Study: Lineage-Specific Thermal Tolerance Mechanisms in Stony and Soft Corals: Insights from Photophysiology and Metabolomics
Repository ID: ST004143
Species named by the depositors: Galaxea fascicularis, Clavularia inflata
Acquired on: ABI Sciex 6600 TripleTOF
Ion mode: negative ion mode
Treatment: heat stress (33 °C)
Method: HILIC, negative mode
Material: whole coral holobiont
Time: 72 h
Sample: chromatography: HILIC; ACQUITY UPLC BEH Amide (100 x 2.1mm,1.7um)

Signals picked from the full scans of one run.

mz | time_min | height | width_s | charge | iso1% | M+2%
240.017 | 2.07 | 3.1e3 | 12 | - | - | -
214.032 | 2.07 | 2.7e3 | 14 | - | - | -
499.122 | 2.07 | 2.7e3 | 5 | - | - | -
558.135 | 2.07 | 2.7e3 | 7 | - | - | -
637.325 | 2.08 | 1.1e4 | 8 | 1 | 28 | -
232.028 | 2.08 | 1.1e4 | 8 | - | - | -
235.002 | 2.08 | 9.3e3 | 8 | - | - | -
155.081 | 2.08 | 6.0e3 | 15 | - | - | -
490.291 | 2.08 | 5.7e3 | 5 | - | - | -
603.282 | 2.08 | 4.9e3 | 9 | - | - | -
518.032 | 2.08 | 4.5e3 | 6 | - | - | -
840.218 | 2.08 | 4.3e3 | 6 | 1 | 46 | -
531.145 | 2.08 | 3.8e3 | 13 | - | - | -
702.451 | 2.08 | 3.8e3 | 6 | - | - | -
260.023 | 2.08 | 3.6e3 | 7 | - | - | -
374.104 | 2.08 | 3.4e3 | 4 | - | - | -
254.011 | 2.08 | 3.4e3 | 6 | - | - | -
463.156 | 2.08 | 3.0e3 | 10 | - | - | -
207.983 | 2.08 | 2.9e3 | 6 | - | - | -
780.194 | 2.08 | 2.9e3 | 6 | - | - | -
446.105 | 2.08 | 2.8e3 | 8 | - | - | -
287.068 | 2.08 | 2.8e3 | 6 | - | - | -
703.162 | 2.08 | 2.8e3 | 6 | - | - | -
1130.569 | 2.08 | 2.6e3 | 9 | - | - | -
691.048 | 2.08 | 2.6e3 | 4 | - | - | -
730.297 | 2.08 | 2.5e3 | 9 | - | - | -
373.101 | 2.10 | 7.9e3 | 12 | - | - | -
372.104 | 2.10 | 7.7e3 | 21 | - | - | -
969.520 | 2.10 | 5.1e3 | 7 | - | - | -
447.105 | 2.10 | 4.4e3 | 8 | - | - | -
248.187 | 2.10 | 4.1e3 | 37 | - | - | -
312.071 | 2.10 | 2.7e3 | 11 | - | - | -
437.284 | 2.11 | 1.5e4 | 31 | - | - | -
76.970 | 2.11 | 1.1e4 | 18 | - | - | -
609.294 | 2.11 | 8.9e3 | 8 | 1 | 32 | -
1019.536 | 2.11 | 4.9e3 | 3 | - | - | -
173.117 | 2.11 | 4.6e3 | 13 | - | - | -
199.036 | 2.11 | 3.5e3 | 14 | - | - | -
968.515 | 2.11 | 2.5e3 | 11 | - | - | -
233.023 | 2.12 | 1.1e4 | 21 | - | - | -
465.279 | 2.12 | 4.1e3 | 3 | - | - | -
230.065 | 2.12 | 3.0e3 | 6 | - | - | -
728.294 | 2.13 | 1.8e4 | 7 | 1 | 36 | -
680.508 | 2.13 | 1.7e4 | 4 | 1 | 44 | -
923.555 | 2.14 | 1.7e4 | 7 | 1 | 53 | -
832.570 | 2.14 | 1.1e4 | 7 | - | - | -
895.523 | 2.14 | 1.0e4 | 7 | 1 | 54 | 31
271.176 | 2.14 | 7.4e3 | 4 | - | - | -
999.567 | 2.14 | 4.3e3 | 14 | - | - | -
307.153 | 2.14 | 3.6e3 | 3 | - | - | -
330.081 | 2.14 | 3.2e3 | 11 | - | - | -
478.285 | 2.14 | 2.5e3 | 7 | - | - | -
791.565 | 2.15 | 2.1e4 | 6 | 1 | 54 | -
530.142 | 2.15 | 1.3e4 | 25 | - | - | -
368.091 | 2.15 | 8.9e3 | 11 | - | - | -
627.280 | 2.15 | 8.0e3 | 8 | 1 | 53 | -
789.547 | 2.15 | 7.1e3 | 5 | - | - | -
983.569 | 2.15 | 6.6e3 | 5 | 1 | 81 | 37
210.041 | 2.15 | 3.7e3 | 18 | - | - | -
834.572 | 2.15 | 3.3e3 | 9 | - | - | -
1046.577 | 2.15 | 2.7e3 | 4 | - | - | -
603.341 | 2.15 | 2.5e3 | 10 | - | - | -
268.090 | 2.16 | 3.6e3 | 8 | - | - | -
311.044 | 2.16 | 2.9e3 | 15 | - | - | -
171.102 | 2.17 | 2.2e4 | 19 | - | - | -
763.535 | 2.17 | 2.1e4 | 5 | 1 | 58 | -
377.231 | 2.17 | 1.7e4 | 13 | 1 | 19 | -
278.105 | 2.17 | 3.4e3 | 28 | - | - | -
576.249 | 2.17 | 3.1e3 | 6 | - | - | -
1043.540 | 2.18 | 2.0e4 | 7 | 1 | 57 | 25
466.316 | 2.18 | 3.9e3 | 25 | - | - | -
345.087 | 2.18 | 3.7e3 | 14 | - | - | -
1015.559 | 2.19 | 1.4e4 | 6 | 1 | 57 | -
633.347 | 2.19 | 5.0e3 | 11 | - | - | -
800.572 | 2.19 | 4.0e3 | 3 | - | - | -
147.044 | 2.19 | 3.9e3 | 8 | - | - | -
811.570 | 2.19 | 2.7e3 | 6 | - | - | -
583.378 | 2.19 | 2.6e3 | 15 | - | - | -
684.263 | 2.20 | 3.1e4 | 6 | 1 | 34 | 12
1020.556 | 2.20 | 2.1e4 | 6 | 1 | 57 | 22
996.547 | 2.20 | 6.0e3 | 6 | - | - | -
922.558 | 2.20 | 5.4e3 | 15 | - | - | -
699.357 | 2.20 | 3.9e3 | 5 | - | - | -
495.436 | 2.20 | 3.0e3 | 3 | - | - | -
796.557 | 2.21 | 4.5e4 | 4 | 1 | 45 | -
422.974 | 2.21 | 3.1e4 | 8 | 1 | 14 | 9
933.572 | 2.21 | 2.2e4 | 4 | - | - | -
955.537 | 2.21 | 1.8e4 | 6 | 1 | 58 | -
577.242 | 2.21 | 1.7e4 | 7 | 1 | 29 | 20
165.055 | 2.21 | 1.5e4 | 10 | - | - | -
142.086 | 2.21 | 1.4e4 | 27 | - | - | -
968.716 | 2.21 | 1.2e4 | 4 | 1 | 48 | 22
765.549 | 2.21 | 6.0e3 | 8 | - | - | -
876.605 | 2.21 | 4.5e3 | 7 | 1 | 85 | -
706.285 | 2.21 | 4.3e3 | 4 | - | - | -
354.130 | 2.21 | 4.1e3 | 3 | - | - | -
913.561 | 2.21 | 3.9e3 | 6 | - | - | -
940.555 | 2.21 | 3.8e3 | 4 | - | - | -
239.128 | 2.21 | 3.1e3 | 22 | - | - | -
673.339 | 2.21 | 2.5e3 | 5 | - | - | -
